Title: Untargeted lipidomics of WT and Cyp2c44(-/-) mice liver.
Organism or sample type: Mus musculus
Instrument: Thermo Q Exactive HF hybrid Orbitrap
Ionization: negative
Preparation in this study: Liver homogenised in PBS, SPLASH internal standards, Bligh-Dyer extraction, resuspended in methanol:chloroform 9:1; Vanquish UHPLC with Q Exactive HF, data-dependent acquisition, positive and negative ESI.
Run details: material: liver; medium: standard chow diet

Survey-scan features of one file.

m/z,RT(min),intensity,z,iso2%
886.0354,8.54,3.8e5,-,-
221.6459,8.54,2.6e5,-,-
671.4651,8.54,8.7e4,-,-
1528.0352,8.55,1.2e6,1,59
1504.0351,8.55,1.0e6,1,-
1502.0244,8.55,8.6e5,-,-
1496.0706,8.55,7.2e5,1,49
1478.0229,8.55,4.1e5,-,-
720.4983,8.55,3.9e5,1,-
1555.0549,8.55,2.1e5,-,-
300.9603,8.55,1.9e5,-,-
1572.1017,8.57,1.1e6,1,101
837.5470,8.57,9.5e5,1,-
904.6071,8.57,7.8e5,-,-
1596.1023,8.57,4.0e5,-,-
864.6111,8.57,1.2e5,-,-
1514.0482,8.57,1.0e5,-,-
838.5969,8.59,9.6e5,-,-
1598.1174,8.59,7.6e5,1,-
219.6489,8.59,5.0e5,2,-
202.6334,8.59,3.6e5,-,-
1581.1093,8.59,3.4e5,1,-
885.0947,8.59,2.8e5,-,-
219.6557,8.59,2.8e5,2,-
868.5630,8.59,2.6e5,1,-
219.8997,8.59,2.6e5,-,-
946.5795,8.59,2.4e5,-,-
202.6393,8.59,2.1e5,-,-
202.8843,8.59,1.8e5,-,-
219.9065,8.59,1.5e5,-,-
215.3886,8.59,1.4e5,-,-
760.5134,8.61,1.0e6,-,-
688.4931,8.61,6.7e5,1,-
873.5491,8.61,3.6e5,-,-
672.5227,8.61,2.3e5,-,-
797.5548,8.61,1.1e5,-,-
215.3947,8.61,9.5e4,-,-
871.5752,8.61,8.4e4,-,-
1457.0423,8.63,1.1e6,-,-
749.5814,8.63,1.0e6,1,-
591.5721,8.63,8.9e5,1,9
812.5813,8.63,8.6e5,1,-
621.5820,8.63,7.8e5,1,-
824.5457,8.63,7.3e5,-,-
1507.0574,8.63,4.2e5,-,-
221.8920,8.63,4.2e5,-,-
221.8988,8.63,2.7e5,-,-
1512.1087,8.63,2.4e5,-,-
808.5489,8.63,2.3e5,-,-
600.5215,8.63,1.9e5,-,-
734.5120,8.63,1.8e5,-,-
1499.0875,8.63,1.7e5,-,-
759.2921,8.63,1.5e5,-,-
745.5652,8.63,1.4e5,-,-
761.5820,8.65,1.1e6,-,-
842.5935,8.65,9.3e5,1,-
1524.1032,8.65,8.6e5,1,50
866.5957,8.65,2.8e5,-,-
719.6575,8.65,2.2e5,-,-
1490.0545,8.65,1.7e5,-,-
481.4625,8.65,1.5e5,-,-
922.5796,8.67,5.2e5,1,-
846.5658,8.67,2.1e5,-,-
213.6490,8.68,8.1e5,-,-
213.6555,8.68,5.2e5,-,-
213.8997,8.68,4.1e5,-,-
213.9062,8.68,2.8e5,-,-
1509.1120,8.68,1.6e5,1,-
201.1450,8.70,5.5e5,-,-
1588.1544,8.70,3.6e5,1,-
201.1510,8.70,3.5e5,-,-
201.3958,8.70,2.5e5,-,-
872.5616,8.70,2.5e5,-,-
805.6680,8.70,2.2e5,-,-
201.4018,8.70,1.6e5,-,-
1484.0985,8.70,1.6e5,-,-
812.5439,8.72,1.1e6,1,-
1538.1397,8.72,7.4e5,-,-
892.6074,8.72,3.9e5,1,20
1540.1487,8.72,3.5e5,-,-
1590.1687,8.74,1.1e6,1,47
728.5239,8.76,1.2e6,1,13
913.5826,8.76,8.9e5,1,17
207.6488,8.76,5.4e5,2,-
810.5659,8.76,4.6e5,-,-
207.6551,8.76,3.9e5,-,-
864.6132,8.76,3.2e5,-,-
207.8995,8.76,2.8e5,-,-
820.5607,8.76,2.3e5,1,-
207.9058,8.76,1.9e5,-,-
880.6085,8.78,8.9e5,1,-
838.5601,8.78,8.5e5,1,-
698.5142,8.78,8.5e5,-,-
1527.1202,8.78,3.2e5,-,-
725.5323,8.78,2.8e5,1,-
762.5443,8.78,2.0e5,-,-
784.5546,8.78,1.2e5,-,-
608.5265,8.80,8.5e5,1,-
1304.0517,8.80,7.5e5,-,-
863.5665,8.80,7.1e5,1,-
1497.1399,8.80,6.5e5,1,44
837.5520,8.80,2.8e5,-,-
801.6125,8.80,2.8e5,-,-
700.5282,8.80,2.7e5,-,-
572.4803,8.80,2.3e5,-,-
599.5017,8.80,9.8e4,-,-
1484.0720,8.82,1.1e6,1,-
889.5807,8.82,7.5e5,1,-
801.5648,8.82,6.8e5,-,-
736.5292,8.82,5.3e5,-,-
880.5317,8.82,2.8e5,1,-
800.5608,8.82,2.5e5,-,-
1573.1071,8.82,2.1e5,-,-
1493.0849,8.82,9.0e4,-,-
1543.0913,8.84,6.9e5,-,-
690.5079,8.84,5.4e5,-,-
814.5600,8.84,4.9e5,1,-
737.5354,8.84,4.6e5,-,-
1454.8755,8.84,4.2e5,1,35
1540.1329,8.84,2.8e5,1,-
704.6654,8.84,1.3e5,-,-
1518.0877,8.85,7.2e5,1,-
1545.1026,8.85,2.4e5,-,-
866.6314,8.85,1.9e5,1,-
916.6004,8.85,1.4e5,-,-
605.5878,8.85,1.2e5,-,-
1520.1047,8.88,1.2e6,1,46
663.6298,8.88,1.2e6,1,13
1538.1062,8.88,6.4e5,-,-
1524.1027,8.88,5.8e5,-,-
810.5308,8.88,3.8e5,1,-
840.5741,8.88,3.1e5,1,-
848.6188,8.88,2.3e5,-,-
712.5289,8.88,2.2e5,-,-
631.6027,8.88,2.1e5,-,-
1533.1035,8.88,2.0e5,-,-
908.6383,8.89,1.0e6,1,-
1494.0920,8.89,1.0e6,1,59
900.6356,8.89,6.6e5,-,-
1503.1015,8.89,5.3e5,1,-
815.6323,8.89,5.0e5,-,-
1546.1185,8.89,4.3e5,1,55
1528.1242,8.89,3.6e5,1,-
1562.1172,8.89,3.2e5,1,-
810.6028,8.89,2.7e5,-,-
619.6036,8.89,2.7e5,1,-
738.5438,8.89,2.7e5,-,-
762.7066,8.89,2.5e5,-,-
686.5732,8.89,2.0e5,-,-
717.6768,8.89,1.9e5,-,-
679.6242,8.89,1.9e5,-,-
828.5753,8.89,1.4e5,-,-
768.9376,8.89,1.2e5,-,-
722.6768,8.89,8.9e4,-,-
870.6242,8.91,9.5e5,1,-
802.5637,8.91,9.5e5,1,-
1468.8917,8.91,5.9e5,1,-
1556.1628,8.91,5.6e5,1,-
628.5522,8.91,3.6e5,1,-
622.5414,8.91,3.5e5,-,-
1565.1678,8.91,2.7e5,-,-
891.5938,8.91,1.6e5,-,-
707.6556,8.91,1.2e5,-,-
890.6304,8.93,6.1e5,1,-
900.5947,8.93,5.3e5,1,-
1582.1778,8.93,5.0e5,1,57
208.1592,8.93,4.9e5,-,-
1488.1374,8.93,3.6e5,-,-
1541.1701,8.93,3.3e5,-,-
674.5137,8.95,1.1e6,-,-
647.6350,8.95,1.0e6,1,-
677.6457,8.95,8.5e5,1,-
865.5808,8.95,8.3e5,1,-
1451.1316,8.95,7.5e5,-,-
1425.1152,8.95,7.1e5,-,-
208.1529,8.95,6.6e5,-,-
918.6592,8.95,4.9e5,1,-
208.4036,8.95,3.3e5,-,-
1515.1584,8.95,3.0e5,1,-
824.5802,8.95,1.9e5,-,-
523.5100,8.97,5.6e5,1,-
649.6492,8.97,4.4e5,1,-
775.7192,8.97,4.4e5,1,-
783.5707,8.97,3.9e5,-,-
509.4942,8.97,3.7e5,1,-
747.6875,8.97,2.6e5,1,-
689.6457,8.97,2.5e5,1,-
861.6722,8.97,2.4e5,1,-
886.6428,8.97,2.3e5,-,-
537.5259,8.97,2.3e5,1,-
962.6808,8.97,2.1e5,-,-
451.4528,8.97,2.0e5,-,-
743.6925,8.97,1.6e5,-,-
877.7858,8.97,1.5e5,-,-
1477.1475,8.97,1.5e5,-,-
777.6956,8.97,1.5e5,1,-
661.6138,8.97,1.3e5,-,-
733.6730,8.97,9.8e4,-,-
904.8050,8.97,8.4e4,-,-
731.6937,8.98,8.5e5,1,-
